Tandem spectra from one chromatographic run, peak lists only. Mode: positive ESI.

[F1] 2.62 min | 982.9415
581.2417/11;637.3019/96;638.3018/4;654.3328/23;675.2582/100;676.2639/3;982.9454/51

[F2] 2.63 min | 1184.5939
119.0847/2;397.1993/6;411.1777/3;531.2733/100;548.3013/13;637.3055/5;1184.5948/57

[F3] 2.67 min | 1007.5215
369.2980/7;370.3001/7;581.2441/13;637.3049/100;638.3090/12;654.3317/27;659.2890/11;724.4098/88;947.5143/9;1007.5181/48

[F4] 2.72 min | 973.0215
581.2436/12;582.2454/6;637.3051/100;638.3069/52;639.3149/3;654.3275/30;655.3348/15

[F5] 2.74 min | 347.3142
59.0643/19;69.0479/47;89.0592/35;151.0973/97;174.1267/100;253.9998/22;279.0950/27;306.0069/27;330.0055/53;330.2238/21

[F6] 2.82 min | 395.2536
59.0647/1;88.1146/3;116.1484/1;312.1730/1;312.1979/1;321.2140/24;360.2834/8;377.3417/4;378.2984/14;395.2565/100

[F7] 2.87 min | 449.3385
59.0620/43;88.1096/1;347.2257/2;348.2338/2;366.2002/3;389.2492/3;403.2856/2;431.3741/4;432.3051/4;449.3369/100

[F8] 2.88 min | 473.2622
59.0624/12;88.1129/1;301.1433/1;410.3471/1;413.2603/2;429.2807/1;473.2650/100

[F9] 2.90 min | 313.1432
91.0543/75;149.0221/100;154.0935/3;172.1668/7;205.0853/36;212.1279/7;239.0712/14;245.2206/3;263.2392/5;296.1691/3

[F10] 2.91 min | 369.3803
123.1122/2;252.2339/2;263.2480/3;289.2197/2;306.2427/3;323.3026/2;324.3245/67;351.1798/2;352.2840/63;369.3840/100

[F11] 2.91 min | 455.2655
321.2106/100;345.2054/3;395.2426/17;414.2732/8;438.3591/2;455.2653/81

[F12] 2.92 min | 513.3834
156.9579/11;321.2188/12;327.2056/10;401.1363/8;410.2347/11;453.2061/36;453.2334/9;477.2393/18;504.8731/55;513.3895/100

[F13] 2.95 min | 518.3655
159.0656/51;240.1181/10;381.2969/64;441.3039/6;441.3273/28;458.2811/14;465.2184/6;483.3712/9;501.3323/14;518.3684/100

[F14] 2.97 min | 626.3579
88.1124/13;271.1835/1;486.2790/1;502.2156/1;539.2352/2;566.1929/3;566.2701/1;566.3323/2;609.4465/2;626.3612/100

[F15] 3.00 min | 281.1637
121.0279/3;122.0333/4;149.0231/51;150.0265/79;151.0280/100;205.0856/2;206.0887/12;207.0906/20;239.1513/3;281.1659/31

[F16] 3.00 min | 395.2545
59.0641/3;303.2688/4;335.2401/3;336.2357/3;360.2875/6;360.3069/5;377.1241/8;377.3077/4;378.2998/50;395.2558/100

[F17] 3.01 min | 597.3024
59.0615/15;269.1375/6;317.1216/4;319.1053/4;319.1186/10;537.0080/6;537.2631/5;537.2830/7;580.4188/4;597.3087/100

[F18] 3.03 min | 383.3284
59.0657/2;104.9902/1;145.1002/1;301.1403/39;320.2538/1;322.9203/1;323.2344/3;366.2999/21;383.3284/100

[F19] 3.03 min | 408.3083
81.0190/6;149.0221/17;206.1519/6;221.1758/48;250.1773/73;266.1707/28;362.3042/18;391.2928/12;406.2903/19;408.3073/100

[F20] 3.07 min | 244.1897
82.9982/31;143.0207/30;143.0574/90;163.1504/34;180.1764/44;184.0784/38;208.1631/20;226.1732/100;227.1585/45;227.1966/19

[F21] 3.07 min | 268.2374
126.0901/34;136.0597/59;143.1514/91;152.1057/81;167.1577/33;191.1557/26;209.1669/44;226.1506/25;251.1846/60;268.2391/100

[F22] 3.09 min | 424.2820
59.0609/4;237.1500/26;239.1390/5;239.1565/3;266.1492/7;323.2152/7;323.2360/9;407.3297/8;422.2592/4;424.2806/100

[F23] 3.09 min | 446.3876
59.0636/27;373.2267/15;373.2428/9;405.2172/18;405.2935/14;405.3235/24;411.3182/15;429.2463/7;429.3324/15;446.3852/100

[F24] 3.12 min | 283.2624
102.9694/29;114.9617/100;140.0754/27;171.0259/59;182.0885/38;195.1706/42;227.0840/39;247.2465/34;265.2458/55;266.1548/35

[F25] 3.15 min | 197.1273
113.0359/55;113.9525/12;141.0927/23;152.9323/17;154.9801/33;155.0775/9;155.0888/32;155.1167/34;155.9827/14;197.1253/100

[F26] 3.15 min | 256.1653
101.0674/11;105.0325/20;113.9517/10;117.0980/9;127.0844/21;163.0739/37;214.1567/28;238.1807/8;239.1456/100;256.1659/19

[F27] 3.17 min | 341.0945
165.0733/4;177.0906/3;181.0854/3;198.1076/3;215.0190/5;229.0408/5;299.1700/3;323.2249/45;323.2514/3;341.0942/100

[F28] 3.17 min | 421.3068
59.0618/32;295.1628/13;338.2102/20;339.2002/58;358.2877/27;386.3067/100;403.3281/15;404.2958/44;404.3187/28;404.3306/21

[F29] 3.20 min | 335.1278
84.0845/2;149.0228/4;252.1623/1;256.9600/2;291.1878/1;300.1405/4;300.1845/1;317.2855/4;318.1717/2;335.1252/100

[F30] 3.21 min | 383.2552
291.2712/2;301.1401/19;323.2245/98;324.2273/4;365.3161/5;366.2976/16;383.2514/100

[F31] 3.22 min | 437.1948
149.0247/3;217.0505/2;261.0408/6;303.1268/3;338.1990/2;377.1241/19;377.2704/1;392.2923/1;420.3460/2;437.1926/100

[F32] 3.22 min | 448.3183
327.2128/3;347.1947/3;371.1008/6;388.2395/3;390.2793/4;392.2577/4;402.2615/10;407.2392/3;413.3290/6;448.3157/100

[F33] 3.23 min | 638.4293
59.0623/11;339.2874/3;578.1386/2;581.2336/2;582.2142/2;582.2438/10;603.5325/6;621.3034/1;621.3228/3;638.4274/100

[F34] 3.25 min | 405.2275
323.2277/100;345.2124/15;364.2572/11;405.2294/92

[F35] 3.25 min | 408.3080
81.0192/8;149.0219/29;206.1517/7;220.1677/7;221.1746/68;250.1779/73;266.1717/23;362.3033/18;391.2853/25;408.3067/100

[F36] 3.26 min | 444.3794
59.0626/44;310.2121/2;323.2250/4;324.2295/11;384.2512/3;427.3807/1;444.3815/100

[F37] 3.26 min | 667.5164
301.1479/2;309.2089/14;323.2243/21;372.3366/2;383.2503/7;607.3368/2;607.4890/20;607.5203/6;650.3495/2;667.5172/100

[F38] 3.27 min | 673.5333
328.2186/3;329.2422/94;367.2792/19;389.2663/10;400.2407/3;613.5063/21;631.5278/3;638.4821/3;673.5345/100

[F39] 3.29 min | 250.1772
85.1011/4;125.1097/3;166.1323/6;167.1496/4;208.1767/6;214.0130/4;215.0871/7;215.1264/7;233.2199/6;250.1802/100

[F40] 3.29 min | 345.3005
98.9799/11;138.1483/12;253.2525/45;262.9839/21;271.2585/12;285.1636/23;327.2878/100;328.0815/94;328.1983/14;345.3030/70

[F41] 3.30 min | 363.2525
57.0743/9;99.1177/5;121.0256/5;149.0229/100;247.1317/21;254.2553/11;327.2904/5;328.2919/41;346.3003/22;363.2568/64

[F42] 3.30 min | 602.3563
219.1704/6;261.0377/2;324.2171/7;384.2085/5;440.2101/3;482.2010/4;482.2233/1;542.3233/2;584.4095/2;602.3546/100

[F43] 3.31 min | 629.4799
239.1311/1;285.1315/2;285.1530/2;301.1346/5;356.0735/3;376.2137/3;413.2648/1;569.2888/5;588.2218/6;629.4752/100

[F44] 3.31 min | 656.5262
583.2503/4;583.2939/3;638.3447/2;639.3156/100;639.5035/10;656.5301/59

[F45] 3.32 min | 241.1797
98.9752/100;120.0123/6;128.0899/9;140.0014/53;158.9962/20;159.0331/21;180.9811/18;181.0305/8;200.0219/27;223.9726/11

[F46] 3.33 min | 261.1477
98.9751/100;99.9802/39;139.9990/29;141.0035/50;159.0330/12;159.9991/56;200.0593/7;201.0674/63;243.1247/31;244.1943/8

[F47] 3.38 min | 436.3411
149.0223/42;167.0331/7;261.1403/5;279.1602/11;335.2240/3;377.1288/9;391.2798/44;401.3437/3;419.3624/6;436.3426/100

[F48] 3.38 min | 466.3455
59.0629/32;74.0947/1;81.0700/2;302.1411/2;324.2205/4;406.2233/9;408.2893/26;408.3079/11;449.1737/1;466.3430/100

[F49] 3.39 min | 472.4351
102.1277/55;301.1605/16;335.1867/12;337.1768/100;371.2997/8;413.2580/25;413.2783/16;414.2648/36;431.2385/19;455.3555/9

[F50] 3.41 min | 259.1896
54.9901/5;98.9752/62;158.0102/100;158.0749/11;199.0413/13;218.0298/13;218.0648/10;218.0866/7;242.1383/21;242.2296/26

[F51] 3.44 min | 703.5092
89.0572/5;301.1303/4;301.1452/11;425.2721/4;643.3367/6;661.3246/14;662.2559/4;662.2805/9;694.9846/4;703.5128/100

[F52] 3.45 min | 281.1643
121.0276/4;122.0299/4;123.0337/3;149.0226/54;150.0263/90;151.0272/100;205.0840/4;206.0892/9;207.0904/19;281.1635/35

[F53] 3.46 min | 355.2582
59.0621/4;205.0840/6;243.0561/13;279.1578/11;295.1985/44;310.3222/11;313.2081/4;355.2532/100

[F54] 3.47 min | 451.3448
59.0629/32;60.0648/4;60.0847/5;127.0853/3;173.0723/1;350.2290/3;350.2427/6;391.2118/2;392.2806/14;451.3434/100

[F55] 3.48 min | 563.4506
59.0644/79;88.1108/100;122.0673/6;173.0822/11;285.1667/79;325.1804/10;413.2668/45;481.2117/72

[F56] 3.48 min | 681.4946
59.0633/3;133.0874/5;155.0918/2;177.1091/1;413.2590/5;664.4310/7;672.9797/5;681.4902/100

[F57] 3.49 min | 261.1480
98.9757/100;99.9806/19;140.0014/32;158.9964/20;159.0343/21;160.0070/45;160.0365/33;201.0592/16;201.0728/21;219.1220/19

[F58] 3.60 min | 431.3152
59.0646/5;88.1143/2;153.0639/7;153.1460/5;264.9356/2;431.3115/100

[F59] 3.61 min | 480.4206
88.1120/73;89.1173/22;133.0840/10;149.0214/8;167.9930/35;427.3809/10;445.3620/27;462.2539/19;463.4019/100;463.4442/12

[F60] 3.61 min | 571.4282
89.0601/3;133.0871/4;177.1138/6;341.3409/2;413.2546/4;428.2626/3;436.7845/3;554.4049/2;562.9130/28;571.4272/100

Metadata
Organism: Homo sapiens
Genotype: PPP1R3B knockdown (shRNA 2640)
Treatment: oleic acid 200 uM
Medium: delipidated serum DMEM
Material: cultured hepatoma cells
Time: 24 h
Strain: HuH-7 Lok
Method: positive mode QTOF lipidomics
Project: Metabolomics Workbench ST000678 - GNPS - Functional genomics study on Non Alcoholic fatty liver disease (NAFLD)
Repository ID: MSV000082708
